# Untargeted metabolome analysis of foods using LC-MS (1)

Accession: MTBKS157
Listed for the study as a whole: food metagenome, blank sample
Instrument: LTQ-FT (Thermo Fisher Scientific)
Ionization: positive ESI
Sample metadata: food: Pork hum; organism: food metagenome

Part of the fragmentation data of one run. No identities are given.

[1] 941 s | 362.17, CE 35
{"ms2": {"344.96": 100,"344.20": 47,"183.02": 17,"215.12": 17,"229.06": 16,"281.30": 12,"352.71": 11,"330.04": 9,"201.06": 9,"215.86": 8,"132.24": 8,"325.99": 8,"320.10": 8,"242.89": 7,"187.12": 6,"301.94": 6,"291.88": 6,"245.48": 6}}

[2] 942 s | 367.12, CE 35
{"ms2": {"205.04": 100,"206.05": 61,"350.00": 6}}

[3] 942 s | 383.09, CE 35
{"ms2": {"292.97": 100,"291.45": 76,"365.26": 75,"335.04": 62,"225.15": 37,"268.97": 33,"364.60": 27,"204.83": 26,"347.11": 25,"310.72": 25,"317.26": 25,"213.01": 25,"325.45": 25,"303.24": 20,"199.19": 19,"336.73": 16,"267.17": 16,"326.69": 14}}

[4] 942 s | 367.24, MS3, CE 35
{"ms2": {"205.07": 100,"187.81": 4,"218.80": 4,"288.02": 3}}

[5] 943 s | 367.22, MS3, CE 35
{"ms2": {"205.04": 100}}

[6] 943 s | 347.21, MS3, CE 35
{"ms2": {"185.07": 100,"245.09": 13,"164.91": 11}}

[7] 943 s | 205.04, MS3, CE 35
{"ms2": {"133.20": 100}}

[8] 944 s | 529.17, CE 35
{"ms2": {"367.16": 100,"347.23": 27,"368.19": 8,"205.05": 3}}

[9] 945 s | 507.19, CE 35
{"ms2": {"344.87": 100,"182.98": 88,"498.81": 20,"488.18": 16,"409.34": 12,"390.95": 12,"458.42": 9,"369.10": 8,"471.15": 8,"501.16": 8,"350.32": 8,"325.07": 7,"364.87": 7,"349.34": 6,"330.13": 5,"387.24": 5,"488.80": 5,"492.50": 4}}

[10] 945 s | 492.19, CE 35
{"ms2": {"148.06": 100,"394.29": 15,"330.16": 14,"387.11": 12,"182.92": 10,"367.44": 10,"315.98": 10,"344.96": 10,"344.02": 7,"456.24": 7,"482.99": 6,"474.11": 5,"442.68": 4,"447.41": 4,"340.10": 3}}

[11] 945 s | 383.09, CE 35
{"ms2": {"321.28": 100,"293.00": 99,"335.01": 86,"213.05": 67,"199.06": 63,"364.77": 62,"323.25": 58,"336.89": 47,"310.83": 44,"201.11": 36,"347.08": 26,"264.89": 23,"309.73": 21,"339.35": 20,"222.06": 19,"205.05": 17,"294.84": 15,"303.07": 15}}

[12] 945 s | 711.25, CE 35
{"ms2": {"368.16": 100,"367.19": 85,"203.36": 17,"536.21": 16,"480.76": 11,"700.79": 10,"462.40": 9,"643.83": 6,"450.22": 6,"647.48": 4}}
